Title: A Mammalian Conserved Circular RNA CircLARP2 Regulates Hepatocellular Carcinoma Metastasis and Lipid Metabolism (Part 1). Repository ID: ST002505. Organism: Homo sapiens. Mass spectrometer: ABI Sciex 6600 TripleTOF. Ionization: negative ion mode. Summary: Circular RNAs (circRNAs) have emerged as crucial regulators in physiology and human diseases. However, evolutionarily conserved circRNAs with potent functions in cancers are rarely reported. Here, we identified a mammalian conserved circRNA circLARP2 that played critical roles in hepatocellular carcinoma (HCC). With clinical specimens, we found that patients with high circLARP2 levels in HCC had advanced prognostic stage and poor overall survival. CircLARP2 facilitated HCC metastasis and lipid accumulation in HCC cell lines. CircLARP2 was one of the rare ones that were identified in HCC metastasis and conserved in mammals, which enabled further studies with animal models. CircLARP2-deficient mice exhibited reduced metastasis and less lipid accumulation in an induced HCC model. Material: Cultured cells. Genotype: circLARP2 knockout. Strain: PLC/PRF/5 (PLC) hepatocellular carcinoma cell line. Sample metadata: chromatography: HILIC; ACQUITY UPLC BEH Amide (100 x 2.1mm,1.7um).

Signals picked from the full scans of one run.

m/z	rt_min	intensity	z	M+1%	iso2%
204.031	7.44	1.9e3	-	-	-
373.130	7.44	1.6e3	-	-	-
445.979	7.44	1.1e3	-	-	-
61.988	7.45	7.4e3	-	-	-
247.040	7.45	4.6e3	-	-	-
141.016	7.45	4.1e3	-	-	-
374.153	7.45	3.3e3	-	-	-
183.040	7.45	1.8e3	-	-	-
406.020	7.45	1.8e3	-	-	-
175.018	7.45	1.1e3	-	-	-
236.985	7.45	1.1e3	-	-	-
509.101	7.45	1.0e3	-	-	-
133.014	7.46	6.4e3	-	-	-
424.044	7.46	4.2e3	-	-	-
217.004	7.46	1.9e3	-	-	-
308.026	7.46	1.7e3	-	-	-
282.942	7.46	1.6e3	-	-	-
368.053	7.46	1.5e3	-	-	-
340.054	7.46	1.4e3	-	-	-
74.025	7.46	1.2e3	-	-	-
395.128	7.46	1.1e3	-	-	-
668.260	7.46	1.1e3	-	-	-
191.019	7.47	4.9e3	-	-	-
145.062	7.47	3.3e3	-	-	-
536.135	7.47	1.9e3	-	-	-
482.098	7.48	7.6e3	-	-	-
526.123	7.48	5.1e3	-	-	-
425.076	7.48	3.9e3	-	-	-
212.961	7.48	2.5e3	-	-	-
248.982	7.48	2.3e3	-	-	-
698.122	7.48	1.6e3	-	-	-
115.003	7.48	1.5e3	-	-	-
512.060	7.48	1.2e3	-	-	-
460.087	7.50	6.1e3	-	-	-
635.121	7.50	5.3e3	-	-	-
534.120	7.50	4.3e3	-	-	-
168.990	7.50	3.9e3	-	-	-
637.150	7.50	3.3e3	-	-	-
569.147	7.50	3.1e3	-	-	-
183.077	7.50	1.9e3	-	-	-
227.067	7.50	1.9e3	-	-	-
209.058	7.50	1.6e3	-	-	-
582.188	7.50	1.3e3	-	-	-
484.098	7.50	1.3e3	-	-	-
173.008	7.50	1.2e3	-	-	-
520.105	7.51	6.8e3	1	17	-
343.020	7.51	5.5e3	-	-	-
662.100	7.51	5.4e3	1	26	-
388.061	7.51	2.3e3	-	-	-
430.074	7.51	2.3e3	-	-	-
401.028	7.52	3.7e3	-	-	-
452.038	7.52	2.7e3	-	-	-
341.006	7.52	2.1e3	-	-	-
553.049	7.52	1.9e3	-	-	-
495.044	7.52	1.8e3	-	-	-
399.007	7.52	1.1e3	-	-	-
621.084	7.53	7.4e3	-	-	-
469.543	7.53	7.1e3	-	-	-
697.098	7.54	4.1e3	-	-	-
1153.082	7.54	3.8e3	1	52	-
522.039	7.54	3.6e3	-	-	-
232.011	7.54	2.3e3	-	-	-
911.070	7.54	1.7e3	-	-	-
623.077	7.54	1.4e3	-	-	-
192.015	7.55	8.6e3	-	-	-
120.982	7.55	5.9e3	-	-	-
629.053	7.55	4.0e3	-	-	-
1175.061	7.55	2.0e3	-	-	-
729.107	7.55	2.0e3	-	-	-
382.039	7.55	2.0e3	-	-	-
603.000	7.55	2.0e3	-	-	-
820.051	7.55	1.8e3	-	-	-
171.140	7.55	1.2e3	-	-	-
440.036	7.55	1.2e3	-	-	-
645.018	7.56	9.5e3	-	-	-
562.927	7.56	8.2e3	3	159	-
643.026	7.56	8.1e3	-	-	-
709.017	7.56	6.4e3	-	-	-
669.023	7.56	5.1e3	-	-	-
591.039	7.56	2.0e3	-	-	-
480.970	7.56	1.4e3	-	-	-
688.978	7.56	1.4e3	-	-	-
814.989	7.56	1.2e3	-	-	-
275.121	7.57	5.3e3	-	-	-
467.083	7.57	3.7e3	-	-	-
588.028	7.57	3.3e3	-	-	-
499.021	7.57	3.0e3	-	-	-
120.978	7.57	2.0e3	-	-	-
697.075	7.57	2.0e3	-	-	-
420.005	7.57	1.6e3	-	-	-
289.997	7.58	5.4e3	-	-	-
452.030	7.58	2.9e3	-	-	-
406.002	7.58	1.6e3	-	-	-
96.971	7.59	9.5e3	-	-	-
535.041	7.59	6.8e3	-	-	-
62.965	7.59	5.9e3	-	-	-
573.023	7.59	3.8e3	-	-	-
798.071	7.60	6.3e3	1	27	-
243.025	7.60	6.0e3	-	-	-
401.732	7.60	5.7e3	-	-	-
